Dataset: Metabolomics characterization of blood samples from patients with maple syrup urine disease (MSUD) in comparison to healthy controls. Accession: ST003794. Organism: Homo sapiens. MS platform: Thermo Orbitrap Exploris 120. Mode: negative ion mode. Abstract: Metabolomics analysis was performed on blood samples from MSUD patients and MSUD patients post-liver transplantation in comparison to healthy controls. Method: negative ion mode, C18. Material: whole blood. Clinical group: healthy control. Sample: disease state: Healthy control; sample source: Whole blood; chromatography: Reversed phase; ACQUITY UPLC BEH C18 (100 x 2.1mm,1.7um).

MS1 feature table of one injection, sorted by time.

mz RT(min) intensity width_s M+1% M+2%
114.9341 0.28 1.5e5 8 - -
176.9501 0.28 1.3e5 8 - -
89.0244 0.29 3.3e5 4 - -
80.9168 0.29 7.5e5 6 - -
174.9547 0.30 2.8e5 5 - -
220.9602 0.31 3.3e5 8 - -
147.9588 0.31 2.0e5 4 - -
160.0377 0.31 1.7e5 11 - -
235.9661 0.31 6.1e4 12 - -
191.9838 0.32 8.7e4 11 - -
127.0013 0.34 1.7e5 6 - -
114.9341 0.34 1.4e5 3 - -
235.9674 0.34 5.4e4 8 - -
234.9695 0.34 4.5e4 6 - -
80.9168 0.35 7.3e5 2 - -
174.9547 0.35 2.8e5 2 - -
121.0296 0.35 5.3e4 2 - -
147.9588 0.37 2.0e5 1 - -
93.0207 0.37 2.1e5 14 - -
80.9168 0.38 7.1e5 2 - -
117.9287 0.38 3.5e5 2 - -
176.9501 0.38 1.2e5 3 - -
141.0170 0.39 6.7e5 15 - -
160.0377 0.39 1.6e5 5 - -
144.9235 0.39 7.8e4 2 - -
160.9357 0.40 5.0e5 1 - -
118.9269 0.40 8.8e4 7 - -
78.9189 0.41 7.5e5 13 - -
217.8539 0.41 6.6e5 2 - -
321.8697 0.41 5.3e5 1 - -
214.8593 0.41 2.7e5 2 - -
381.8906 0.41 1.8e5 1 - -
218.8520 0.41 1.6e5 1 - -
587.8291 0.41 1.4e5 1 33 -
194.9059 0.41 1.4e5 1 - -
316.7791 0.41 1.3e5 1 - -
293.4108 0.41 7.1e4 1 - -
661.8661 0.41 6.1e4 1 - -
395.9061 0.41 5.3e4 1 - -
438.9141 0.41 5.7e5 2 15 -
320.8718 0.41 4.5e5 2 - -
419.9877 0.41 4.3e5 1 12 -
380.8929 0.41 3.5e5 2 - -
202.9874 0.41 2.4e5 3 - -
446.7920 0.41 1.7e5 1 - -
586.0217 0.41 1.7e5 1 - -
382.8883 0.41 1.3e5 2 - -
586.8311 0.41 1.1e5 1 - -
552.8933 0.41 6.0e4 2 - -
320.0624 0.42 6.1e5 2 13 -
302.0518 0.42 2.4e5 2 - -
173.0093 0.42 2.3e5 1 - -
143.9157 0.42 1.8e5 2 - -
114.9341 0.42 1.5e5 3 - -
344.8722 0.42 1.0e5 1 - -
292.9117 0.42 1.0e5 1 - -
463.9419 0.42 9.3e4 1 - -
660.8674 0.42 5.6e4 1 - -
91.2198 0.42 5.2e4 1 - -
111.0087 0.42 7.2e5 1 - -
159.9392 0.42 4.9e5 2 12 -
326.9215 0.42 2.5e5 2 - -
156.9446 0.42 1.7e5 2 - -
322.8673 0.42 1.7e5 2 - -
99.9257 0.42 1.2e5 2 - -
394.9086 0.42 9.2e4 2 - -
492.9555 0.42 7.9e4 1 - -
270.9860 0.42 7.6e4 2 - -
173.0091 0.42 7.5e5 1 - -
450.9451 0.42 6.7e5 1 - -
432.9345 0.42 3.7e5 1 - -
286.9340 0.42 3.2e5 2 - -
226.9963 0.42 2.7e5 2 - -
594.9898 0.42 2.6e5 2 21 -
78.9582 0.42 2.4e5 2 - -
459.0660 0.42 2.3e5 2 - -
374.9426 0.42 2.3e5 2 - -
246.9414 0.42 2.2e5 2 - -
422.0875 0.42 2.1e5 2 23 -
66.2382 0.42 1.9e5 2 - -
305.0627 0.42 1.8e5 1 - -
879.9196 0.42 1.8e5 2 34 -
352.9679 0.42 1.4e5 1 - -
114.9493 0.42 1.2e5 2 - -
289.0678 0.42 1.1e5 2 - -
344.9183 0.42 1.1e5 2 - -
678.0387 0.42 1.1e5 2 - -
118.0159 0.42 8.9e4 25 - -
334.9576 0.42 6.6e4 1 - -
344.0056 0.42 5.3e4 2 - -
574.9372 0.42 4.8e4 1 - -
68.2181 0.42 4.8e4 1 - -
557.0428 0.43 6.9e5 2 14 -
308.9783 0.43 6.0e5 2 - -
88.9880 0.43 4.7e5 1 - -
115.0037 0.43 4.7e5 1 - -
687.9972 0.43 4.0e5 2 25 -
306.9607 0.43 3.7e5 2 - -
345.0028 0.43 3.7e5 3 16 -
120.0316 0.43 3.3e5 18 - -
93.0207 0.43 3.0e5 39 - -
477.0765 0.43 2.7e5 2 - -
285.9107 0.43 2.5e5 2 - -
147.9588 0.43 2.4e5 18 - -
686.9994 0.43 2.2e5 1 - -
164.0115 0.43 1.7e5 2 - -
267.9002 0.43 1.7e5 2 - -
359.0037 0.43 1.5e5 3 - -
308.9561 0.43 1.5e5 2 - -
368.9994 0.43 1.4e5 2 - -
196.9761 0.43 1.2e5 2 - -
540.9766 0.43 1.2e5 2 - -
331.0350 0.43 9.5e4 2 - -
148.9646 0.43 9.2e4 2 - -
678.9850 0.43 9.0e4 2 - -
288.9970 0.43 9.0e4 3 - -
286.9094 0.43 8.5e4 1 - -
211.0013 0.43 8.2e4 2 - -
273.9422 0.43 7.9e4 1 - -
418.0298 0.43 7.5e4 1 - -
396.9942 0.43 6.3e4 2 - -
180.9000 0.43 6.3e4 3 - -
140.9649 0.43 5.9e4 2 - -
96.0203 0.43 5.6e4 21 - -
953.9562 0.43 5.5e4 1 - -
447.9265 0.43 5.4e4 2 - -
164.0452 0.43 4.6e4 2 - -
122.0346 0.43 4.4e4 3 - -
201.9575 0.43 4.4e4 2 - -
612.9625 0.43 4.8e5 2 - -
631.0798 0.43 2.2e5 2 - -
697.0092 0.43 2.0e5 2 40 -
380.0154 0.43 2.0e5 2 - -
372.9848 0.43 1.9e5 2 - -
288.9873 0.43 1.9e5 1 - -
457.6029 0.43 1.8e5 2 28 -
176.9264 0.43 1.7e5 2 - -
304.0787 0.43 1.6e5 2 - -
241.0120 0.43 1.0e5 2 - -
370.9787 0.43 1.0e5 1 - -
324.9636 0.43 9.4e4 2 - -
202.9496 0.43 7.5e4 2 - -
248.9348 0.43 7.4e4 2 - -
201.0710 0.43 5.9e4 2 - -
82.0285 0.43 5.7e4 2 - -
250.9727 0.43 5.2e4 2 - -
87.0006 0.43 4.5e4 3 - -
122.9854 0.43 4.5e4 2 - -
185.9550 0.43 4.4e4 1 - -
129.0193 0.44 6.1e5 1 - -
640.0919 0.44 4.1e5 2 39 16
434.9502 0.44 3.7e5 2 - -
232.9395 0.44 3.6e5 2 - -
436.9562 0.44 3.5e5 2 - -
353.8990 0.44 2.1e5 2 - -
393.0073 0.44 2.0e5 1 - -
579.0270 0.44 2.0e5 2 26 -
215.9367 0.44 1.9e5 2 - -
696.0116 0.44 1.5e5 1 - -
374.9971 0.44 1.4e5 1 - -
524.9825 0.44 1.4e5 2 - -
152.9864 0.44 1.3e5 2 - -
389.9532 0.44 1.3e5 1 - -
298.9302 0.44 1.3e5 2 - -
426.9978 0.44 1.2e5 2 - -
161.0217 0.44 9.3e4 22 - -
68.0016 0.44 7.6e4 25 - -
695.0130 0.44 7.6e4 1 - -
244.9395 0.44 6.8e4 1 - -
319.0072 0.44 6.7e4 1 - -
138.9706 0.44 6.5e4 2 - -
621.1209 0.44 6.3e4 2 - -
72.7710 0.44 6.0e4 1 - -
259.9504 0.44 5.6e4 1 - -
171.0299 0.44 5.5e4 12 - -
170.9391 0.44 5.5e4 1 - -
197.8854 0.44 5.4e4 2 - -
98.9558 0.44 3.6e5 1 - -
338.0665 0.44 3.1e5 2 - -
444.9704 0.44 2.6e5 1 - -
354.0612 0.44 2.4e5 2 - -
247.0572 0.44 2.4e5 2 - -
295.8937 0.44 2.3e5 1 - -
639.0937 0.44 1.9e5 1 - -
259.8395 0.44 1.3e5 1 - -
320.9593 0.44 1.2e5 2 - -
275.8165 0.44 1.1e5 1 - -
270.9143 0.44 9.9e4 1 - -
533.9938 0.44 9.4e4 2 - -
463.9535 0.44 9.1e4 2 - -
236.0234 0.44 7.2e4 1 - -
452.9608 0.44 5.8e4 1 - -
280.9197 0.44 4.8e4 1 - -
445.9683 0.45 4.4e5 2 - -
176.9358 0.45 4.2e5 1 - -
369.8939 0.45 3.7e5 2 - -
287.9216 0.45 3.6e5 1 - -
318.5117 0.45 3.1e5 2 - -
385.8711 0.45 2.2e5 1 - -
171.9105 0.45 2.1e5 2 - -
405.9482 0.45 2.0e5 2 - -
517.9988 0.45 2.0e5 2 - -
479.9485 0.45 1.5e5 1 - -
361.9220 0.45 1.4e5 1 - -
210.0286 0.45 1.4e5 2 - -
359.0402 0.45 1.4e5 2 - -
517.0010 0.45 1.2e5 1 - -
508.9868 0.45 1.2e5 2 - -
296.8201 0.45 9.5e4 1 - -
446.9661 0.45 7.4e4 2 - -
233.0779 0.45 3.1e5 2 - -
331.9478 0.45 2.4e5 2 - -
423.0225 0.45 2.3e5 1 - -
319.0436 0.45 1.7e5 2 - -
482.9614 0.45 6.6e4 1 - -
271.9999 0.45 6.2e4 1 - -
162.0295 0.45 6.0e4 3 - -
319.0135 0.45 4.9e4 2 - -
119.0237 0.45 4.8e4 4 - -
444.9800 0.46 6.9e5 1 - -
154.8687 0.46 3.7e5 1 - -
356.9992 0.46 3.2e5 1 - -
446.9747 0.46 2.7e5 1 - -
638.0308 0.46 2.3e5 1 - -
289.9955 0.46 2.3e5 2 - -
436.9657 0.46 2.0e5 1 - -
326.9887 0.46 1.4e5 1 - -
429.0205 0.46 8.7e4 1 - -
112.9373 0.46 7.1e5 2 - -
85.0295 0.46 4.5e5 1 - -
356.9916 0.46 4.3e5 2 - -
197.8950 0.46 4.0e5 1 - -
427.0072 0.46 3.5e5 1 - -
157.8626 0.46 2.7e5 1 - -
244.0228 0.46 2.4e5 1 - -
98.9668 0.46 9.4e4 1 - -
101.0244 0.47 7.4e5 1 - -
87.0087 0.47 7.1e5 1 - -
209.0302 0.47 6.9e5 1 - -
369.9826 0.47 6.6e5 1 - -
75.0087 0.47 6.5e5 1 - -
128.0353 0.47 5.6e5 1 - -
216.9284 0.47 5.3e5 1 - -
304.0608 0.47 5.1e5 1 - -
138.8901 0.47 4.9e5 1 - -
343.9949 0.47 4.6e5 2 - -
286.9340 0.47 3.8e5 1 - -
261.0287 0.47 3.6e5 1 - -
71.0138 0.47 3.2e5 1 - -
102.0560 0.47 3.0e5 1 - -
98.9739 0.47 2.9e5 1 - -
213.0170 0.47 2.9e5 1 - -
188.0564 0.47 2.8e5 1 - -
300.0491 0.47 2.2e5 1 - -
247.0935 0.47 1.8e5 2 - -
360.9707 0.47 1.8e5 1 - -
140.0118 0.47 1.8e5 1 - -
189.0516 0.47 1.7e5 1 - -
163.0248 0.47 1.6e5 1 - -
72.9931 0.47 1.1e5 1 - -
210.9313 0.47 8.8e4 1 - -
189.9889 0.47 3.7e5 1 - -
384.9590 0.47 2.9e5 3 - -
184.8315 0.47 7.2e5 1 - -
112.8971 0.47 6.7e5 1 - -
442.9164 0.48 6.3e5 1 - -
266.8348 0.48 6.3e5 1 - -
364.8119 0.48 5.5e5 2 - -
426.9403 0.48 5.4e5 2 - -
390.9528 0.48 3.1e5 1 - -
348.8378 0.48 7.3e5 1 - -
198.9755 0.48 7.2e5 1 - -
354.9111 0.48 7.2e5 2 - -
468.8622 0.48 6.9e5 1 - -
74.0247 0.48 6.7e5 2 - -
470.8597 0.48 6.4e5 1 - -
452.8881 0.48 5.9e5 1 - -
120.9278 0.48 5.5e5 2 - -
362.8146 0.48 5.4e5 2 - -
306.8534 0.48 5.3e5 1 - -
484.8362 0.48 5.3e5 1 - -
408.9677 0.48 5.3e5 2 - -
274.9053 0.48 5.2e5 1 - -
131.0462 0.48 5.1e5 2 - -
522.9204 0.48 4.7e5 1 - -
362.9816 0.48 4.5e5 1 - -
372.8433 0.48 3.1e5 1 - -
404.8304 0.48 3.0e5 1 - -
374.8409 0.48 3.0e5 1 - -
274.8664 0.48 3.0e5 1 - -
358.8668 0.48 3.0e5 1 - -
466.9615 0.48 3.0e5 2 - -
604.9231 0.48 2.8e5 1 - -
266.9631 0.48 2.7e5 1 - -
410.9646 0.48 2.5e5 1 - -
200.9725 0.48 2.5e5 2 - -
524.9176 0.48 2.4e5 1 - -
136.9416 0.48 2.1e5 1 - -
298.9109 0.49 7.4e5 1 - -
574.9098 0.49 7.4e5 1 - -
156.0278 0.49 7.3e5 1 - -
214.9495 0.49 7.2e5 2 - -
494.9040 0.49 7.0e5 1 - -
282.9369 0.49 6.9e5 1 - -
298.9498 0.49 6.9e5 1 - -
426.8776 0.49 6.9e5 1 - -
396.8880 0.49 6.8e5 1 - -
213.0493 0.49 6.5e5 1 - -
510.8779 0.49 6.3e5 1 - -
380.9529 0.49 5.5e5 1 - -
330.8981 0.49 5.3e5 2 - -
478.9299 0.49 4.9e5 1 - -
688.8608 0.49 4.8e5 1 - -
592.8813 0.49 4.7e5 1 - -
494.8649 0.49 4.5e5 1 - -
398.8853 0.49 4.2e5 1 - -
576.8680 0.49 4.2e5 1 - -
292.9658 0.49 4.2e5 1 - -
560.8942 0.49 4.2e5 1 - -
364.9400 0.49 4.1e5 1 - -
428.8750 0.49 4.1e5 1 - -
558.9360 0.49 4.0e5 1 - -
672.8868 0.49 4.0e5 1 - -
506.9457 0.49 3.9e5 1 - -
576.9072 0.49 3.9e5 1 - -
412.8619 0.49 2.9e5 1 - -
324.9536 0.49 2.9e5 1 - -
284.9342 0.49 2.7e5 1 - -
172.0017 0.49 2.7e5 1 - -
508.9424 0.49 2.6e5 1 - -
584.8108 0.49 2.5e5 1 - -
382.9114 0.49 2.4e5 2 - -
592.8418 0.49 2.0e5 2 - -
186.0174 0.49 6.8e5 1 - -
253.0305 0.49 6.8e5 1 - -
518.9093 0.49 6.4e5 1 - -
128.9595 0.49 6.0e5 2 - -
381.0055 0.49 5.7e5 1 - -
203.0204 0.49 5.6e5 1 - -
162.9570 0.49 5.3e5 1 - -
600.9128 0.49 5.2e5 1 - -
218.9944 0.49 4.9e5 1 - -
518.9489 0.49 4.5e5 1 - -
436.9063 0.49 4.4e5 1 - -
172.9858 0.49 4.4e5 1 - -
450.9825 0.49 4.3e5 1 - -
606.8577 0.49 4.2e5 1 - -
396.9794 0.49 4.0e5 1 - -
478.9827 0.49 3.9e5 1 - -
463.0088 0.49 3.6e5 1 - -
532.9493 0.49 3.6e5 1 - -
365.0316 0.49 3.2e5 1 - -
229.0232 0.49 2.9e5 1 - -
423.0191 0.49 2.7e5 1 - -
202.0123 0.49 2.5e5 1 - -
205.0175 0.49 2.5e5 1 - -
278.9864 0.49 1.5e5 2 - -
299.0025 0.50 7.0e5 1 - -
216.0279 0.50 6.6e5 1 - -
176.0096 0.50 3.4e5 1 - -
807.0151 0.50 3.3e5 1 - -
325.0425 0.50 3.2e5 1 - -
256.9660 0.50 2.0e5 2 - -
284.9869 0.50 1.8e5 2 - -
392.9375 0.50 1.6e5 3 - -
306.0666 0.50 7.4e5 1 - -
655.1087 0.50 5.9e5 1 - -
725.0122 0.50 5.6e5 1 - -
531.0726 0.50 4.8e5 1 - -
343.0245 0.50 4.6e5 1 - -
85.0295 0.50 4.5e5 1 - -
240.9522 0.50 3.2e5 2 - -
311.1462 0.50 2.6e5 1 - -
515.0982 0.50 2.5e5 1 - -
766.9972 0.50 1.9e5 1 - -
67.9053 0.50 1.9e5 1 - -
467.9600 0.50 1.7e5 9 - -
232.9207 0.50 1.5e5 2 - -
359.1195 0.51 6.9e5 1 - -
277.0332 0.51 5.6e5 1 - -
435.0313 0.51 5.6e5 1 - -
131.0826 0.51 4.8e5 2 - -
268.1038 0.51 3.7e5 1 - -
230.9234 0.51 3.6e5 2 - -
325.1617 0.51 2.9e5 1 - -
125.0244 0.51 2.8e5 1 - -
341.9995 0.51 2.6e5 1 - -
410.9869 0.51 2.5e5 1 - -
375.0102 0.51 2.3e5 1 - -
160.0377 0.51 2.3e5 21 - -
566.0204 0.51 2.2e5 1 - -
261.0591 0.51 2.2e5 2 - -
95.0138 0.51 1.9e5 1 - -
83.0138 0.51 1.6e5 1 - -
241.0928 0.51 1.3e5 1 - -
285.9895 0.51 3.5e5 1 - -
271.1034 0.51 2.5e5 1 - -
287.0522 0.51 1.5e5 2 - -
154.9283 0.51 1.2e5 1 - -
102.0560 0.51 3.8e5 1 - -
